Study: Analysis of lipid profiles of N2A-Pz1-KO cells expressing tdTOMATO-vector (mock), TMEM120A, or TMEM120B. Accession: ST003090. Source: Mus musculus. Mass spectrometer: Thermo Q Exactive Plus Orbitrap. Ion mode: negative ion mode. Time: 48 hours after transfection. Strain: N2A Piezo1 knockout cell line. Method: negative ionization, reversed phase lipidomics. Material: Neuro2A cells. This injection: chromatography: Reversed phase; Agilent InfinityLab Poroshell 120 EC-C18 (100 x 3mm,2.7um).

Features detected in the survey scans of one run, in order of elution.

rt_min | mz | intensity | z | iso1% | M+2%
8.46 | 287.2226 | 9.0e4 | - | - | -
8.46 | 432.1792 | 6.9e4 | - | - | -
8.48 | 271.1914 | 1.8e5 | - | - | -
8.48 | 429.3332 | 1.6e5 | 1 | 22 | -
8.48 | 550.3144 | 1.3e5 | - | - | -
8.48 | 677.2934 | 8.0e4 | - | - | -
8.48 | 239.1287 | 7.1e4 | - | - | -
8.48 | 784.3003 | 6.7e4 | - | - | -
8.49 | 469.2569 | 3.1e5 | 1 | 29 | -
8.49 | 402.3587 | 3.1e5 | 1 | 29 | -
8.49 | 590.2497 | 1.4e5 | 1 | 37 | -
8.49 | 324.1929 | 1.1e5 | - | - | -
8.49 | 542.2498 | 8.2e4 | - | - | -
8.49 | 337.1841 | 7.2e4 | - | - | -
8.50 | 544.2675 | 6.5e5 | 1 | 32 | 8
8.50 | 407.2202 | 6.1e5 | 1 | 20 | -
8.50 | 203.0330 | 3.3e5 | - | - | -
8.50 | 702.2963 | 1.4e5 | 1 | 32 | -
8.50 | 788.9770 | 1.1e5 | - | - | -
8.50 | 339.1394 | 7.0e4 | - | - | -
8.50 | 566.2498 | 6.7e4 | - | - | -
8.52 | 520.2677 | 7.0e5 | - | - | -
8.52 | 367.2158 | 4.4e5 | 1 | 22 | -
8.52 | 375.1820 | 9.4e4 | - | - | -
8.52 | 319.2276 | 8.1e4 | - | - | -
8.52 | 253.1420 | 7.1e4 | - | - | -
8.53 | 270.2154 | 1.9e5 | - | - | -
8.53 | 448.2468 | 1.8e5 | 1 | 39 | -
8.53 | 607.2883 | 1.1e5 | 1 | 31 | -
8.53 | 410.1616 | 8.2e4 | - | - | -
8.53 | 543.3199 | 7.9e4 | - | - | -
8.53 | 571.1933 | 7.6e4 | - | - | -
8.55 | 512.2989 | 2.0e5 | 1 | 33 | -
8.55 | 241.1809 | 1.7e5 | - | - | -
8.55 | 772.3262 | 1.1e5 | - | - | -
8.55 | 508.2677 | 1.1e5 | - | - | -
8.55 | 489.2233 | 6.8e4 | - | - | -
8.55 | 526.3348 | 6.5e4 | - | - | -
8.56 | 690.3223 | 2.7e5 | 1 | 30 | -
8.56 | 555.2726 | 2.5e5 | 1 | 36 | -
8.56 | 588.3304 | 1.2e5 | 1 | 34 | -
8.56 | 499.2941 | 1.1e5 | - | - | -
8.56 | 854.3305 | 7.8e4 | - | - | -
8.56 | 531.2723 | 7.4e4 | - | - | -
8.56 | 792.4872 | 6.5e4 | 1 | 52 | -
8.57 | 407.1872 | 4.2e5 | 1 | 25 | -
8.57 | 218.0314 | 4.1e5 | - | - | -
8.57 | 411.2420 | 3.3e5 | 1 | 26 | -
8.57 | 452.2780 | 2.2e5 | 1 | 18 | -
8.57 | 583.2884 | 8.7e4 | - | - | -
8.59 | 608.3175 | 6.7e5 | 1 | 35 | 8
8.59 | 229.1808 | 3.3e5 | - | - | -
8.59 | 455.2682 | 1.8e5 | 1 | 27 | -
8.59 | 502.2703 | 9.5e4 | - | - | -
8.59 | 462.2046 | 8.7e4 | - | - | -
8.59 | 773.3297 | 6.5e4 | - | - | -
8.60 | 489.1900 | 1.3e5 | - | - | -
8.62 | 343.1701 | 9.4e4 | - | - | -
8.62 | 392.1477 | 6.7e4 | - | - | -
8.63 | 507.2724 | 1.5e5 | 1 | 31 | -
8.64 | 548.2624 | 1.4e5 | 1 | 31 | -
8.64 | 395.2201 | 1.1e5 | 1 | 29 | -
8.64 | 352.1163 | 8.5e4 | - | - | -
8.66 | 218.0310 | 6.2e5 | - | - | -
8.66 | 645.3041 | 3.5e5 | 1 | 39 | -
8.66 | 1019.6341 | 9.8e4 | - | - | -
8.67 | 424.2467 | 6.0e5 | 1 | 22 | -
8.67 | 533.9997 | 1.5e5 | - | - | -
8.67 | 592.2652 | 1.1e5 | 1 | 49 | -
8.67 | 500.3587 | 9.4e4 | - | - | -
8.67 | 396.1790 | 8.6e4 | - | - | -
8.67 | 818.5025 | 8.6e4 | - | - | -
8.67 | 346.2596 | 8.4e4 | - | - | -
8.67 | 431.2085 | 6.4e4 | - | - | -
8.70 | 600.3300 | 3.4e5 | 1 | 26 | -
8.70 | 426.1895 | 1.2e5 | - | - | -
8.70 | 339.2345 | 1.0e5 | - | - | -
8.70 | 377.2307 | 8.5e4 | - | - | -
8.70 | 482.2390 | 8.2e4 | - | - | -
8.70 | 552.3498 | 6.9e4 | - | - | -
8.70 | 552.3062 | 6.7e4 | - | - | -
8.71 | 628.3466 | 2.3e5 | 1 | 43 | -
8.71 | 485.0684 | 1.0e5 | - | - | -
8.71 | 253.2172 | 9.4e4 | - | - | -
8.71 | 818.3097 | 8.1e4 | - | - | -
8.73 | 470.2157 | 1.1e5 | - | - | -
8.74 | 457.2357 | 6.2e5 | 1 | 33 | -
8.74 | 576.3303 | 2.1e5 | 1 | 32 | -
8.74 | 520.3850 | 1.6e5 | 1 | 45 | -
8.74 | 550.2780 | 1.1e5 | - | - | -
8.74 | 257.2122 | 1.0e5 | - | - | -
8.74 | 568.3253 | 7.2e4 | - | - | -
8.75 | 546.2830 | 7.0e5 | 1 | 31 | -
8.75 | 219.0274 | 6.6e5 | - | - | -
8.75 | 433.2358 | 4.4e5 | 1 | 21 | -
8.75 | 497.2710 | 2.2e5 | - | - | -
8.75 | 241.1445 | 1.7e5 | - | - | -
8.75 | 518.2496 | 9.7e4 | - | - | -
8.77 | 252.9977 | 8.0e4 | - | - | -
8.78 | 285.2069 | 3.8e5 | - | - | -
8.78 | 880.3457 | 1.0e5 | - | - | -
8.78 | 620.3181 | 8.7e4 | - | - | -
8.78 | 312.0852 | 8.5e4 | - | - | -
8.78 | 210.9865 | 8.1e4 | - | - | -
8.78 | 788.5462 | 6.5e4 | - | - | -
8.80 | 716.3375 | 3.9e5 | - | - | -
8.80 | 991.5827 | 1.1e5 | 1 | 64 | -
8.80 | 294.2153 | 7.7e4 | - | - | -
8.80 | 421.2358 | 7.3e4 | - | - | -
8.80 | 555.3048 | 7.1e4 | - | - | -
8.81 | 368.1477 | 5.1e5 | 1 | 21 | -
8.81 | 384.1426 | 4.5e5 | 1 | 21 | -
8.81 | 201.0254 | 2.4e5 | - | - | -
8.81 | 481.2357 | 1.7e5 | - | - | -
8.81 | 403.1945 | 7.1e4 | - | - | -
8.81 | 627.2721 | 7.0e4 | - | - | -
8.81 | 635.3904 | 6.6e4 | - | - | -
8.82 | 580.2654 | 3.0e5 | 1 | 37 | -
8.82 | 609.3045 | 2.2e5 | 1 | 31 | -
8.82 | 798.3414 | 1.8e5 | - | - | -
8.82 | 1045.6491 | 1.6e5 | 1 | 54 | -
8.82 | 608.2810 | 1.3e5 | - | - | -
8.82 | 539.3178 | 1.1e5 | 1 | 40 | -
8.82 | 662.2681 | 9.3e4 | - | - | -
8.82 | 304.2028 | 9.1e4 | - | - | -
8.82 | 462.2623 | 8.1e4 | - | - | -
8.82 | 286.2103 | 8.0e4 | - | - | -
8.82 | 605.3515 | 7.0e4 | - | - | -
8.84 | 479.2969 | 1.0e5 | - | - | -
8.84 | 552.3120 | 8.5e4 | - | - | -
8.84 | 264.0336 | 7.7e4 | - | - | -
8.84 | 565.2755 | 7.5e4 | - | - | -
8.84 | 253.2171 | 6.8e4 | - | - | -
8.84 | 557.2882 | 6.7e4 | - | - | -
8.85 | 761.3129 | 1.7e5 | 1 | 52 | -
8.85 | 843.3171 | 1.3e5 | - | - | -
8.85 | 614.3462 | 1.3e5 | - | - | -
8.85 | 555.2938 | 9.0e4 | - | - | -
8.87 | 303.1997 | 6.4e5 | 1 | 22 | 7
8.87 | 538.3144 | 3.6e5 | - | - | -
8.87 | 221.1546 | 3.1e5 | - | - | -
8.87 | 555.3390 | 1.6e5 | - | - | -
8.87 | 1090.6250 | 1.6e5 | 1 | 49 | -
8.87 | 557.3361 | 1.4e5 | - | - | -
8.87 | 717.3408 | 1.2e5 | - | - | -
8.87 | 278.1477 | 1.0e5 | - | - | -
8.87 | 636.3394 | 8.6e4 | - | - | -
8.87 | 704.3120 | 7.0e4 | - | - | -
8.87 | 925.3189 | 6.6e4 | - | - | -
8.88 | 341.1954 | 2.5e5 | - | - | -
8.88 | 696.2728 | 1.5e5 | 1 | 49 | -
8.88 | 208.9908 | 9.9e4 | - | - | -
8.88 | 708.2727 | 8.6e4 | - | - | -
8.88 | 554.2735 | 6.7e4 | - | - | -
8.88 | 533.2878 | 6.7e4 | - | - | -
8.89 | 478.2935 | 3.6e5 | - | - | -
8.89 | 293.2121 | 3.3e5 | - | - | -
8.89 | 943.5834 | 2.9e5 | 1 | 58 | 25
8.89 | 556.2653 | 1.4e5 | - | - | -
8.89 | 226.0575 | 1.2e5 | - | - | -
8.89 | 301.2382 | 7.2e4 | - | - | -
8.89 | 974.5605 | 6.4e4 | - | - | -
8.91 | 425.2576 | 5.6e5 | 1 | 19 | -
8.91 | 277.1443 | 5.5e5 | - | - | -
8.91 | 469.2837 | 3.1e5 | - | - | -
8.91 | 703.3085 | 1.7e5 | - | - | -
8.91 | 421.2028 | 1.7e5 | 1 | 27 | -
8.91 | 483.2514 | 1.6e5 | - | - | -
8.91 | 628.3829 | 1.4e5 | 1 | 42 | -
8.91 | 1015.6031 | 1.1e5 | - | - | -
8.91 | 383.1688 | 1.0e5 | - | - | -
8.91 | 482.7558 | 8.2e4 | - | - | -
8.91 | 1025.5847 | 8.1e4 | 1 | 55 | -
8.91 | 478.2760 | 7.8e4 | - | - | -
8.91 | 354.1320 | 7.4e4 | - | - | -
8.91 | 252.0014 | 7.4e4 | - | - | -
8.91 | 485.2782 | 7.3e4 | - | - | -
8.91 | 234.1498 | 7.2e4 | - | - | -
8.91 | 331.2044 | 7.1e4 | - | - | -
8.91 | 995.5387 | 6.8e4 | - | - | -
8.91 | 209.9901 | 6.4e4 | - | - | -
8.92 | 614.2686 | 3.4e5 | 1 | 36 | -
8.92 | 901.5345 | 1.9e5 | 1 | 46 | -
8.92 | 309.1454 | 1.5e5 | - | - | -
8.92 | 923.5166 | 1.0e5 | - | - | -
8.92 | 267.1964 | 8.8e4 | - | - | -
8.92 | 309.1904 | 7.1e4 | - | - | -
8.94 | 243.1964 | 2.6e5 | 1 | 19 | -
8.94 | 513.3099 | 1.8e5 | 1 | 33 | -
8.94 | 346.1445 | 1.6e5 | - | - | -
8.94 | 536.2986 | 9.5e4 | - | - | -
8.94 | 483.2620 | 8.8e4 | - | - | -
8.94 | 601.3617 | 6.7e4 | - | - | -
8.94 | 412.1374 | 6.4e4 | - | - | -
8.95 | 512.3353 | 3.4e5 | 1 | 24 | -
8.95 | 626.2685 | 1.8e5 | 1 | 35 | -
8.95 | 594.2808 | 9.6e4 | - | - | -
8.95 | 396.1427 | 8.2e4 | - | - | -
8.95 | 778.2767 | 8.0e4 | - | - | -
8.95 | 470.2870 | 6.6e4 | - | - | -
8.96 | 453.2705 | 9.7e4 | - | - | -
8.96 | 478.2571 | 7.0e4 | 1 | 50 | -
8.96 | 1070.5602 | 6.6e4 | - | - | -
8.98 | 557.3093 | 2.8e5 | 1 | 39 | -
8.98 | 622.3336 | 1.5e5 | - | - | -
8.98 | 860.5088 | 6.7e4 | - | - | -
8.99 | 262.0379 | 5.1e5 | - | - | -
8.99 | 591.2912 | 2.4e5 | 1 | 35 | -
8.99 | 306.0449 | 9.9e4 | - | - | -
8.99 | 365.2330 | 8.7e4 | - | - | -
8.99 | 596.2991 | 8.0e4 | - | - | -
8.99 | 388.2525 | 7.8e4 | - | - | -
8.99 | 329.2695 | 6.9e4 | - | - | -
9.01 | 516.3318 | 5.0e5 | 1 | 26 | -
9.01 | 491.2387 | 3.1e5 | - | - | -
9.01 | 261.0415 | 3.1e5 | - | - | -
9.01 | 458.3486 | 2.2e5 | 1 | 34 | -
9.01 | 283.2277 | 1.7e5 | - | - | -
9.01 | 311.2226 | 1.6e5 | - | - | -
9.01 | 423.2514 | 9.1e4 | - | - | -
9.01 | 207.9944 | 9.0e4 | - | - | -
9.01 | 673.2960 | 8.8e4 | - | - | -
9.01 | 435.2325 | 7.0e4 | - | - | -
9.02 | 586.3722 | 1.9e5 | - | - | -
9.02 | 684.4103 | 8.2e4 | - | - | -
9.02 | 573.2419 | 7.9e4 | - | - | -
9.03 | 404.3379 | 9.7e4 | - | - | -
9.03 | 927.5500 | 9.5e4 | 1 | 69 | -
9.03 | 969.5988 | 9.0e4 | - | - | -
9.05 | 647.3197 | 3.2e5 | 1 | 41 | -
9.05 | 635.3199 | 6.8e4 | - | - | -
9.06 | 572.2993 | 5.8e5 | 1 | 38 | -
9.06 | 417.2102 | 2.7e5 | - | - | -
9.06 | 951.5520 | 1.6e5 | 1 | 45 | -
9.06 | 973.5339 | 7.8e4 | - | - | -
9.07 | 585.3042 | 1.5e5 | - | - | -
9.07 | 993.5985 | 1.4e5 | - | - | -
9.07 | 305.1946 | 1.2e5 | - | - | -
9.07 | 735.3729 | 8.0e4 | - | - | -
9.07 | 886.5243 | 6.9e4 | - | - | -
9.07 | 405.2470 | 6.6e4 | - | - | -
9.07 | 483.2915 | 6.4e4 | - | - | -
9.09 | 227.0539 | 2.8e5 | - | - | -
9.09 | 200.1736 | 2.2e5 | - | - | -
9.09 | 300.2259 | 2.0e5 | - | - | -
9.09 | 321.2067 | 1.5e5 | - | - | -
9.09 | 321.2432 | 7.8e4 | - | - | -
9.09 | 546.4004 | 7.5e4 | - | - | -
9.09 | 708.3500 | 6.8e4 | - | - | -
9.09 | 304.1983 | 6.8e4 | - | - | -
9.10 | 1043.6127 | 1.3e5 | 1 | 66 | -
9.10 | 234.0260 | 1.2e5 | - | - | -
9.10 | 512.2775 | 6.9e4 | - | - | -
9.10 | 303.2328 | 6.4e4 | - | - | -
9.12 | 459.2515 | 3.1e5 | 1 | 29 | -
9.12 | 660.3488 | 2.9e5 | 1 | 38 | -
9.12 | 684.3506 | 2.4e5 | 1 | 33 | -
9.12 | 741.3835 | 1.7e5 | 1 | 33 | -
9.12 | 910.5240 | 1.0e5 | 1 | 41 | -
9.13 | 482.2887 | 1.9e5 | - | - | -
9.13 | 281.1732 | 9.4e4 | - | - | -
9.13 | 564.3303 | 8.4e4 | - | - | -
9.14 | 583.3248 | 5.6e5 | 1 | 34 | -
9.14 | 418.2137 | 7.9e4 | - | - | -
9.14 | 747.2912 | 7.4e4 | - | - | -
9.14 | 291.1964 | 6.6e4 | - | - | -
9.16 | 705.3244 | 1.3e5 | - | - | -
9.16 | 504.3089 | 7.1e4 | - | - | -
9.17 | 442.2954 | 2.4e5 | - | - | -
9.17 | 538.3505 | 2.0e5 | - | - | -
9.17 | 770.2895 | 8.7e4 | - | - | -
9.17 | 742.3530 | 7.1e4 | - | - | -
9.17 | 766.3549 | 6.7e4 | - | - | -
9.17 | 274.1448 | 6.4e4 | - | - | -
9.19 | 484.3641 | 1.1e5 | - | - | -
9.19 | 223.0282 | 9.4e4 | - | - | -
9.19 | 1101.6164 | 7.4e4 | - | - | -
9.20 | 449.2672 | 2.6e5 | 1 | 26 | -
9.20 | 517.2544 | 2.2e5 | 1 | 25 | -
9.20 | 544.3039 | 8.2e4 | - | - | -
9.21 | 548.2987 | 5.4e5 | 1 | 27 | -
9.21 | 1019.6131 | 2.9e5 | 1 | 51 | -
9.21 | 239.0596 | 2.0e5 | - | - | -
9.21 | 322.2134 | 1.3e5 | - | - | -
9.21 | 936.5388 | 1.2e5 | 1 | 46 | -
9.21 | 482.2540 | 1.0e5 | - | - | -
9.21 | 561.2555 | 9.9e4 | - | - | -
9.21 | 659.4039 | 9.7e4 | - | - | -
9.21 | 658.2669 | 9.1e4 | - | - | -
9.21 | 499.9211 | 8.9e4 | 3 | 123 | -
9.21 | 443.2989 | 7.5e4 | - | - | -
9.21 | 233.0296 | 7.5e4 | - | - | -
9.21 | 638.3550 | 7.0e4 | - | - | -
9.23 | 606.2806 | 7.1e5 | 1 | 28 | -
9.23 | 977.5672 | 6.8e5 | 1 | 62 | 19
9.23 | 1025.5668 | 3.5e5 | 1 | 47 | -
9.23 | 611.3201 | 3.3e5 | 1 | 29 | -
9.23 | 1023.5479 | 2.9e5 | 1 | 47 | -
9.23 | 999.5487 | 2.4e5 | 1 | 58 | -
9.23 | 330.2648 | 2.1e5 | 1 | 23 | -
9.23 | 353.2157 | 1.5e5 | - | - | -
9.23 | 615.3783 | 1.5e5 | - | - | -
9.23 | 528.2728 | 1.3e5 | 1 | 34 | -
9.23 | 281.2120 | 1.2e5 | - | - | -
9.23 | 510.2830 | 6.9e4 | - | - | -
9.24 | 640.2842 | 3.0e5 | 1 | 37 | -
9.24 | 571.3516 | 2.1e5 | 1 | 36 | -
9.24 | 300.2623 | 1.4e5 | - | - | -
9.24 | 549.0358 | 1.1e5 | - | - | -
9.24 | 514.2935 | 1.1e5 | - | - | -
9.24 | 524.2562 | 1.0e5 | - | - | -
9.24 | 343.2658 | 9.3e4 | - | - | -
9.24 | 1078.6207 | 9.3e4 | - | - | -
9.24 | 644.2964 | 8.6e4 | - | - | -
9.24 | 534.2618 | 7.6e4 | - | - | -
9.24 | 1082.5555 | 6.6e4 | - | - | -
9.26 | 664.2837 | 5.1e5 | 1 | 40 | 11
9.26 | 953.5679 | 1.9e5 | 1 | 69 | -
9.26 | 688.2853 | 1.6e5 | - | - | -
9.26 | 476.2601 | 1.6e5 | - | - | -
9.26 | 585.2555 | 1.3e5 | 1 | 32 | -
9.26 | 912.5399 | 1.0e5 | - | - | -
9.26 | 483.2617 | 9.8e4 | 2 | 51 | -
9.26 | 1105.5518 | 9.6e4 | 1 | 87 | -
9.26 | 500.6328 | 9.0e4 | - | - | -
9.26 | 828.2917 | 9.0e4 | - | - | -
9.26 | 975.5498 | 8.0e4 | - | - | -
9.26 | 568.3518 | 7.8e4 | - | - | -
9.26 | 612.3882 | 7.7e4 | - | - | -
9.26 | 1129.5521 | 7.2e4 | - | - | -
9.26 | 327.2538 | 6.7e4 | - | - | -
9.27 | 559.2844 | 3.6e5 | 1 | 24 | -
9.27 | 205.1596 | 3.3e5 | 1 | 24 | -
9.27 | 527.3252 | 3.3e5 | - | - | -
9.27 | 722.2881 | 1.2e5 | - | - | -
9.27 | 417.2409 | 1.2e5 | - | - | -
9.27 | 714.3560 | 1.1e5 | - | - | -
9.27 | 1047.5474 | 1.1e5 | 1 | 96 | -
9.27 | 504.2723 | 8.5e4 | - | - | -
9.27 | 233.0450 | 8.4e4 | - | - | -
9.27 | 598.2548 | 6.7e4 | - | - | -
9.27 | 634.2672 | 6.5e4 | - | - | -
9.28 | 804.2921 | 7.9e4 | - | - | -
9.30 | 483.2994 | 4.7e5 | 1 | 24 | -
9.30 | 622.3724 | 2.0e5 | 1 | 43 | -
9.30 | 1027.5794 | 1.2e5 | 1 | 56 | -
9.30 | 388.3066 | 9.7e4 | - | - | -
9.30 | 375.2364 | 7.8e4 | - | - | -
9.30 | 1081.5525 | 7.5e4 | - | - | -
9.30 | 1007.6137 | 7.1e4 | - | - | -
9.31 | 713.3527 | 2.7e5 | - | - | -
9.31 | 315.2538 | 9.3e4 | - | - | -
9.31 | 238.0373 | 7.3e4 | - | - | -
9.31 | 701.3526 | 6.9e4 | - | - | -
9.33 | 488.2778 | 5.4e5 | - | - | -
9.33 | 339.2902 | 1.7e5 | - | - | -
9.34 | 746.2878 | 2.2e5 | - | - | -
9.34 | 485.2668 | 1.0e5 | - | - | -
9.34 | 608.3561 | 1.0e5 | - | - | -
9.34 | 235.0223 | 9.9e4 | - | - | -
9.34 | 305.0485 | 8.2e4 | - | - | -
9.34 | 307.0413 | 6.9e4 | - | - | -
9.35 | 500.3000 | 1.5e5 | - | - | -
9.35 | 552.2935 | 8.3e4 | - | - | -
9.35 | 207.0308 | 7.4e4 | - | - | -
9.35 | 296.0083 | 7.4e4 | - | - | -
9.35 | 483.2724 | 6.7e4 | - | - | -
9.37 | 554.3226 | 2.6e5 | - | - | -
9.37 | 1053.6155 | 9.3e4 | - | - | -
9.37 | 261.0242 | 7.0e4 | - | - | -
9.38 | 995.6137 | 6.3e5 | 1 | 51 | -
9.38 | 1077.6176 | 1.9e5 | 1 | 44 | -
9.38 | 535.3036 | 1.4e5 | - | - | -
9.38 | 526.3506 | 1.2e5 | - | - | -
9.38 | 1132.6877 | 1.1e5 | - | - | -
9.38 | 470.2542 | 9.0e4 | - | - | -
9.38 | 251.1652 | 8.9e4 | - | - | -
9.39 | 718.3532 | 5.4e5 | 1 | 31 | -
9.39 | 629.3651 | 3.3e5 | 1 | 26 | -
9.39 | 530.3011 | 2.2e5 | - | - | -
9.39 | 800.3570 | 1.8e5 | - | - | -
9.39 | 223.1703 | 1.5e5 | - | - | -
9.39 | 729.3833 | 1.4e5 | - | - | -
9.39 | 697.3579 | 1.2e5 | - | - | -
9.39 | 1213.6856 | 1.0e5 | - | - | -
9.39 | 477.2601 | 9.4e4 | - | - | -
9.39 | 712.3364 | 9.3e4 | - | - | -
9.39 | 554.7643 | 7.7e4 | - | - | -
9.39 | 409.0874 | 6.6e4 | - | - | -
9.41 | 997.6292 | 4.1e5 | 1 | 63 | -
9.41 | 971.6142 | 4.1e5 | 1 | 56 | -
9.41 | 227.0539 | 4.0e5 | - | - | -
9.41 | 616.3618 | 3.4e5 | 1 | 40 | -
9.41 | 265.1637 | 3.1e5 | - | - | -
9.41 | 682.3277 | 2.3e5 | - | - | -
9.41 | 257.2121 | 1.7e5 | - | - | -
9.41 | 599.3421 | 1.4e5 | - | - | -
9.41 | 1045.6284 | 1.0e5 | - | - | -
9.41 | 640.3463 | 8.8e4 | - | - | -
9.41 | 457.3644 | 8.8e4 | - | - | -
